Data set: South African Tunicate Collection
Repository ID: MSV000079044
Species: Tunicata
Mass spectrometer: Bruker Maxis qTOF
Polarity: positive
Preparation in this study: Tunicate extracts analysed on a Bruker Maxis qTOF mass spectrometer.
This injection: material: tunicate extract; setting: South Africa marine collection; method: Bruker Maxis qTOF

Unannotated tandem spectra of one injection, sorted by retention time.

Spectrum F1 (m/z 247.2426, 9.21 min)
95.081 (48)
97.101 (70)
105.068 (65)
117.072 (78)
119.085 (47)
123.083 (91)
124.080 (72)
133.096 (53)
149.097 (47)
151.111 (53)
165.124 (52)
185.125 (100)
193.153 (55)
203.134 (56)
215.143 (52)
245.122 (58)
245.231 (43)
247.239 (46)

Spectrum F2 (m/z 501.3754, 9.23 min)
107.084 (4)
123.082 (4)
144.082 (3)
249.224 (4)
251.237 (100)
252.241 (28)
253.215 (3)
253.243 (5)
255.144 (4)
259.204 (4)
267.224 (5)
291.232 (4)
499.330 (4)
499.373 (4)
501.373 (27)

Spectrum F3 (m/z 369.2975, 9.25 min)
122.058 (9)
181.159 (6)
184.072 (6)
242.180 (7)
251.242 (8)
355.299 (8)
369.297 (100)

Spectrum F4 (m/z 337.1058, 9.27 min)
117.072 (6)
149.024 (11)
171.068 (13)
220.072 (6)
223.091 (5)
285.252 (4)
297.221 (5)
334.311 (6)
335.220 (48)
335.288 (11)
337.105 (100)

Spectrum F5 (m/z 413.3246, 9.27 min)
95.087 (5)
107.049 (6)
135.041 (7)
153.053 (6)
169.056 (5)
172.068 (3)
191.085 (5)
223.149 (5)
227.132 (6)
251.236 (12)
267.211 (5)
284.194 (3)
287.212 (4)
295.987 (5)
353.210 (4)
367.187 (5)
369.312 (4)
376.311 (3)
381.314 (6)
395.325 (6)
411.330 (4)
413.324 (100)

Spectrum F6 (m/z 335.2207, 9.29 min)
135.042 (4)
147.120 (4)
165.143 (4)
168.032 (4)
191.181 (5)
210.193 (4)
219.137 (2)
223.091 (3)
260.213 (4)
274.218 (4)
277.206 (4)
293.172 (3)
295.196 (3)
315.280 (4)
317.208 (3)
333.166 (31)
333.238 (3)
333.279 (10)
333.339 (4)
335.219 (100)

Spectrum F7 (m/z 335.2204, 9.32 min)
64.957 (3)
121.089 (3)
168.034 (4)
193.166 (3)
223.092 (2)
224.090 (5)
274.220 (3)
297.175 (3)
309.177 (3)
315.269 (2)
316.246 (3)
319.297 (3)
333.167 (12)
333.277 (3)
333.321 (3)
335.220 (100)

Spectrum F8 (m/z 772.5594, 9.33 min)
109.099 (8)
145.100 (10)
168.077 (37)
179.144 (18)
184.073 (100)
185.076 (16)
289.218 (12)
309.226 (8)
540.486 (11)
574.484 (22)
575.482 (9)
591.571 (13)
725.528 (10)
737.544 (9)
738.538 (10)
754.549 (9)
755.536 (8)
757.575 (12)
769.540 (10)
769.602 (8)
770.601 (9)
772.568 (8)

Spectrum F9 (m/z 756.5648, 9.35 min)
120.968 (7)
125.002 (10)
184.073 (100)
185.075 (11)
215.112 (7)
237.217 (7)
273.220 (8)
290.247 (11)
296.250 (7)
335.222 (9)
337.106 (8)
338.111 (9)
462.234 (7)
546.486 (7)
558.494 (7)
576.496 (36)
577.504 (11)
594.502 (14)
614.560 (18)
738.549 (41)
739.551 (18)
754.560 (9)

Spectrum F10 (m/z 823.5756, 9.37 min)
94.064 (6)
176.063 (7)
184.073 (100)
185.082 (4)
196.081 (5)
255.172 (6)
337.106 (4)
444.297 (4)
507.279 (4)
542.268 (7)
638.572 (4)
651.603 (6)
820.618 (20)
821.497 (5)
821.633 (16)
821.680 (10)
823.575 (62)

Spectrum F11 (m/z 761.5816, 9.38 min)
121.108 (4)
124.999 (11)
133.089 (4)
168.084 (3)
172.803 (4)
184.074 (100)
185.077 (6)
186.079 (8)
282.279 (3)
365.135 (3)
376.197 (4)
569.229 (5)
575.528 (5)
577.528 (10)
578.514 (4)
739.790 (4)
740.578 (4)
758.568 (10)
759.471 (5)
759.570 (13)
761.579 (11)

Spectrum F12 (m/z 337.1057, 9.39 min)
111.080 (5)
121.104 (6)
135.081 (5)
148.125 (5)
149.027 (5)
200.900 (4)
223.099 (4)
224.130 (7)
281.253 (3)
286.999 (5)
291.272 (3)
297.218 (6)
319.263 (5)
319.299 (4)
321.296 (3)
335.180 (5)
335.220 (62)
337.104 (100)
